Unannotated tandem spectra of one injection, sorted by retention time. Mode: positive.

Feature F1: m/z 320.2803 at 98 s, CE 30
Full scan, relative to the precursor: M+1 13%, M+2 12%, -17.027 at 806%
92.101	100
264.070	88
172.881	84
150.041	83
182.811	81
92.107	79
196.092	79
69.969	76

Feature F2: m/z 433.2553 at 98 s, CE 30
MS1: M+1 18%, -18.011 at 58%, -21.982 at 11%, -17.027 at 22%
59.061	100
374.813	16
204.454	16
123.081	15
257.340	13
82.571	13
95.374	13
92.150	12

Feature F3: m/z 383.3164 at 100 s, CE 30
92.105	100
92.101	99
59.061	70
130.049	54
138.004	53
275.310	51
247.821	50
109.858	47
56.898	47
52.967	46

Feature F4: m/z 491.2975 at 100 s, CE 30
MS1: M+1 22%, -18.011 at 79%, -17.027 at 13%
59.061	100
375.581	20
190.566	20
97.392	18
147.868	17
142.064	16
57.832	15
51.366	13

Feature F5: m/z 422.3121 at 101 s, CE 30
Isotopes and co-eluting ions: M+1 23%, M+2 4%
95.086	100
109.102	88
92.104	74
69.071	73
229.143	67
83.086	58
257.177	52
97.102	49
67.055	39
55.055	39
93.070	37
205.789	33
99.100	32
67.965	31
216.209	31
59.091	29

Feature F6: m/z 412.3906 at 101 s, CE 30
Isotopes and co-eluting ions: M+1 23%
59.061	100
92.103	37
357.025	16
59.969	15
90.997	15
110.096	13

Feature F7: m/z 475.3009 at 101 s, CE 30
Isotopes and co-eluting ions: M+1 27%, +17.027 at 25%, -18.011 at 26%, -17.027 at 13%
59.061	100
92.104	51
364.139	24
307.111	23

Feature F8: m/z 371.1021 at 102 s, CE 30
285.009	100
91.058	89
73.048	87
59.061	64
92.101	50
95.086	41
147.066	40
246.309	40
153.190	37
60.034	37
55.976	34
202.104	32
54.978	30
71.087	30
54.073	29

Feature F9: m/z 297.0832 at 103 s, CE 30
95.087	100
283.033	98
220.969	88
111.066	82
164.044	81
125.831	80
131.996	75
87.119	72
84.037	72

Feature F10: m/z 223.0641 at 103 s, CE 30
149.023	100
190.038	14
98.957	11
73.019	11
57.071	10

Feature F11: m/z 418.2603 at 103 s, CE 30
191.107	100
59.061	62
88.113	56
92.101	50
135.080	40
69.955	33
116.018	33
229.145	33

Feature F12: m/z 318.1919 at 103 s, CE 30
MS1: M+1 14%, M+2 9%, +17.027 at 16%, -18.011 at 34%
237.348	100
88.255	90
86.502	88
66.093	84
194.428	84
72.416	79

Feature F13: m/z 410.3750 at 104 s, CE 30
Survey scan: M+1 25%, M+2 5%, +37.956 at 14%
59.061	100
382.874	27
296.571	23

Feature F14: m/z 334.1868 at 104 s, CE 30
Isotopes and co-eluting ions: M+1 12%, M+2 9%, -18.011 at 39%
191.228	100
114.888	82
314.831	82
280.258	82
77.895	78

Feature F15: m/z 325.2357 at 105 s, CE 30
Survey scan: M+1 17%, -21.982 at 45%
325.234	100
92.103	96
71.916	39
243.116	38

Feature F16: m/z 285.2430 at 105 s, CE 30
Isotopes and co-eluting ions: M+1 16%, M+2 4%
285.242	100
57.071	79
71.086	54
85.102	49
95.086	41
57.034	39
81.071	24
69.071	23
109.102	21
67.055	17
83.086	16
211.206	12
111.117	10
55.055	9
56.005	9
66.084	9
63.971	9

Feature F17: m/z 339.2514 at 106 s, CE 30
92.104	100
147.046	62
249.719	62
105.306	53
78.795	52
221.564	50
101.290	50
99.314	49
72.781	48
66.743	47
67.641	46
53.785	44
52.462	38

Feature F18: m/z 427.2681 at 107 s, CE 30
59.061	100
324.325	92
365.884	61
163.986	54

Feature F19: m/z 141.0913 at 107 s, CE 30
58.066	100
95.086	92
141.092	41
67.055	41
97.066	41
123.080	38
84.081	34
98.985	32
92.105	30
86.097	29
81.071	27

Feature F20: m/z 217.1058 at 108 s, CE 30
217.106	100
155.070	42
111.045	32
173.081	27
126.900	8
187.893	8
50.948	6

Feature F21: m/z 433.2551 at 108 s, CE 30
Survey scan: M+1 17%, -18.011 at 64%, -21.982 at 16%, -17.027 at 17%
59.061	100
199.980	24
333.341	22
108.957	21
55.024	20

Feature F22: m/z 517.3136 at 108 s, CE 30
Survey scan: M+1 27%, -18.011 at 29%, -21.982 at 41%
59.061	100
122.920	27
123.137	26
214.181	25

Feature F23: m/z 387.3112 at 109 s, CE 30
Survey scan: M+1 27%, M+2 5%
59.061	100
57.034	91
71.087	89
75.045	81
92.104	60
57.071	58
95.086	44
81.071	44
326.917	43
105.070	36

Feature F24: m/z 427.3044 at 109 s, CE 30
427.303	100
59.061	91
324.326	63
345.293	33
416.738	32
65.905	26

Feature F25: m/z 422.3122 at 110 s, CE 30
92.101	100
59.061	82
405.896	63
313.274	61
97.102	58
265.319	55
81.070	52
62.057	52
55.055	49

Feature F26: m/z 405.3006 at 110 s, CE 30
59.061	100
92.103	61
405.300	38
95.086	35
90.957	32
377.072	31

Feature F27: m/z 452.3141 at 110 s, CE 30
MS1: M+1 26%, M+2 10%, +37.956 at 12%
89.060	100
280.301	80
133.086	54
92.101	49
129.121	33
101.104	31

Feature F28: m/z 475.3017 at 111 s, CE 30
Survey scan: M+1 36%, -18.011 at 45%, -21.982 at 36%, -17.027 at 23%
59.061	100
166.855	19
171.008	17
58.067	16

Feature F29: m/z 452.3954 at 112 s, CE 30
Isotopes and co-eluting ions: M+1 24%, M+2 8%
92.106	100
89.060	85
133.086	75
92.100	72
327.164	58
240.742	51
59.061	48
62.007	43

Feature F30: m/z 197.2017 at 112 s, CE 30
197.201	100
137.096	24
95.087	18
71.086	16
109.101	14
100.112	14
151.111	12
102.137	12
123.081	11
93.071	11

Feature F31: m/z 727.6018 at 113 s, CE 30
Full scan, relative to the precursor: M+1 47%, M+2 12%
59.061	100
92.104	4
155.043	2
520.420	2
185.156	2
500.709	2
112.029	2

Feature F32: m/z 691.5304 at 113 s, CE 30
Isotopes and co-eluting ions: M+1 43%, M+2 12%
691.531	100
92.105	11
59.061	8
379.262	5
223.157	5
84.018	4

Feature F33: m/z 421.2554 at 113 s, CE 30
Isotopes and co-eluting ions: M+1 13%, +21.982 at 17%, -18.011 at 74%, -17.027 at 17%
59.061	100
92.103	27
110.118	13
97.995	13

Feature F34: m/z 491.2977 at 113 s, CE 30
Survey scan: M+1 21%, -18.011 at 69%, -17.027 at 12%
59.061	100
68.076	8
85.062	7
72.935	7
58.072	7

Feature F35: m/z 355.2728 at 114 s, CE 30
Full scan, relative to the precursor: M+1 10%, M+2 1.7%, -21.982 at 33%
355.272	100
109.102	12
103.076	9
108.974	8
158.925	8
309.970	8
117.926	7
73.047	7
53.992	6
62.955	6

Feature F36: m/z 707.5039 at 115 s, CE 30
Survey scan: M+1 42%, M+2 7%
92.103	100
308.665	50
59.061	48
157.873	38
150.923	38

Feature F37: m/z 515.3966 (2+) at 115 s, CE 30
350.258	100
231.143	45
112.029	17
350.760	16
387.240	16
223.050	11
313.205	10
313.275	7
331.216	7
295.194	6
131.002	6
231.644	5
95.086	5
194.124	5
85.102	5
434.258	4
589.185	4
451.066	4
98.352	4
76.256	3
77.949	3

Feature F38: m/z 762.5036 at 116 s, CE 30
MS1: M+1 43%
313.204	100
432.226	64
331.214	48
92.105	36
295.197	32
92.100	24
387.192	21
445.025	19

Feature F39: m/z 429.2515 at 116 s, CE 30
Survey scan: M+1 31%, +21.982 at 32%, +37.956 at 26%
313.205	100
59.061	78
92.101	48
295.193	18
330.743	17
211.752	15
59.064	13
70.025	13

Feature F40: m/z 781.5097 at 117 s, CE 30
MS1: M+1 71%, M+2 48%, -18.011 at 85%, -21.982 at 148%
451.231	100
713.419	61
744.604	58
213.002	57
454.536	56
181.877	52
116.857	51
75.927	51
112.897	50
59.062	47
66.079	42
71.983	42

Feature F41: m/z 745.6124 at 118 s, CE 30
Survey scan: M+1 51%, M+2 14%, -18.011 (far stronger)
59.061	100
92.106	46
92.100	39
480.475	23
537.103	22
253.975	21
175.947	21
103.101	20
123.881	19

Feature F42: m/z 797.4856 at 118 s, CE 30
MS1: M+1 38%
467.207	100
92.102	48
59.061	39
441.223	36
276.971	33
311.290	32
364.968	31
154.173	29
59.090	24
59.888	23

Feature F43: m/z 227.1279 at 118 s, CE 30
123.081	100
109.102	59
121.102	55
123.117	43
95.086	41
84.082	32
135.117	32
109.065	32
169.086	31
209.118	30
92.103	29
69.071	28
99.081	28
83.946	26
71.050	26

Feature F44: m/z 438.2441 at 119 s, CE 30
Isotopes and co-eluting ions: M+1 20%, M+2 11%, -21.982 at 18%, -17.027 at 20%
107.967	100
92.105	34
336.660	20
352.316	20
353.267	20
259.751	19
206.262	18
261.257	17
201.202	17

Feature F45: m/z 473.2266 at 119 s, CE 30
59.061	100
142.948	100
175.045	32
92.104	18
94.926	10
147.058	10
281.220	10
57.000	10
276.150	9

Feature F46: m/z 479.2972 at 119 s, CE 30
59.061	100
92.106	11
341.040	11
92.101	11
84.885	9
206.832	9

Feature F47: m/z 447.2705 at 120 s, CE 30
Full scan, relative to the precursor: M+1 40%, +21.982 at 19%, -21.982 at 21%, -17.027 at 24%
59.061	100
85.960	10
372.889	10
50.922	7

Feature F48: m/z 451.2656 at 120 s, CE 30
59.061	100
92.102	32
433.563	13
185.267	13
60.309	13
103.451	13
84.167	13
78.168	13
59.755	12
55.330	10

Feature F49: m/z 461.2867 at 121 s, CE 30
59.061	100
92.102	13
180.133	11
172.796	11
209.116	10
121.878	9

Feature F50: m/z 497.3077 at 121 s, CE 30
59.061	100
423.487	12
138.095	10
199.876	10
157.058	9

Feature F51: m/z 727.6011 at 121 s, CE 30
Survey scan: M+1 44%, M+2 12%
59.061	100

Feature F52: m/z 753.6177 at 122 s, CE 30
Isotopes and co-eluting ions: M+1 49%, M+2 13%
59.061	100
92.105	34
92.100	17
640.447	17
62.060	16
100.104	15
172.172	15
370.093	14
71.944	13

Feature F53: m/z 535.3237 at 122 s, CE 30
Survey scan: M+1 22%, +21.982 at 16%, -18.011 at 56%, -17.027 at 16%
59.061	100
92.102	18
304.877	18
499.111	17
284.313	16
175.218	16
69.085	13

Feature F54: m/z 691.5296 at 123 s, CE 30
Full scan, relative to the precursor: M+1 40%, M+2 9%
691.530	100
453.302	5
92.103	4
379.267	3
59.062	2
269.861	2
234.024	2
421.338	2
81.946	2
69.060	2

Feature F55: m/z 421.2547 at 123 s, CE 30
59.061	100
92.103	33
305.258	18
105.903	15
209.993	14
60.083	11
63.010	11

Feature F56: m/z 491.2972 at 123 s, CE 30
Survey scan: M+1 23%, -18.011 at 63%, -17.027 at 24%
59.061	100
92.104	21
260.221	11
262.211	10
322.957	10

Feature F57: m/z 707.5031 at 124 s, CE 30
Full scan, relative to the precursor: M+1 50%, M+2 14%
92.104	100
59.061	95
158.165	63
334.371	55
327.986	54
136.995	49
112.953	47
139.073	46

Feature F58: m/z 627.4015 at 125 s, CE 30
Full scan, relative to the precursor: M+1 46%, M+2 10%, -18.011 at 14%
59.061	100
270.788	7
596.700	7
362.028	6
273.948	6
66.885	5

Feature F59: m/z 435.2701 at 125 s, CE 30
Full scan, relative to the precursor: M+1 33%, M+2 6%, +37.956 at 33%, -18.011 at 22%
59.061	100
104.993	44
92.105	23
353.268	15
92.100	15
202.089	13
189.113	13
104.135	11
117.080	11

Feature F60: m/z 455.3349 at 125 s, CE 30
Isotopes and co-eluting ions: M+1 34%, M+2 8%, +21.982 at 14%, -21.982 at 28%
455.334	100
59.061	64
92.105	14
75.489	10
63.278	10
78.575	9
111.706	9
54.430	7

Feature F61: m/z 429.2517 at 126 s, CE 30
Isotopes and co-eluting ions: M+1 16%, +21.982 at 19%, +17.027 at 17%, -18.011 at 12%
59.061	100
313.205	44
92.103	29
331.213	23
260.271	16
182.191	14

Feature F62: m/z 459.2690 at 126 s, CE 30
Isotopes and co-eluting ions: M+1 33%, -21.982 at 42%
59.061	100
403.203	38
347.141	25
92.101	12
139.877	9
85.053	7

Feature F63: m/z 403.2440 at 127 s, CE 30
59.061	100
92.103	31
142.509	13
143.592	12
88.560	12
99.659	11
112.724	11
96.381	11

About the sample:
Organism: Homo sapiens
Mass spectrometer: Thermo Q Exactive Orbitrap
Method: positive ion mode, C18 reversed phase
Extract: methanol
Material: melanoma cells
Strain: A375
Sample: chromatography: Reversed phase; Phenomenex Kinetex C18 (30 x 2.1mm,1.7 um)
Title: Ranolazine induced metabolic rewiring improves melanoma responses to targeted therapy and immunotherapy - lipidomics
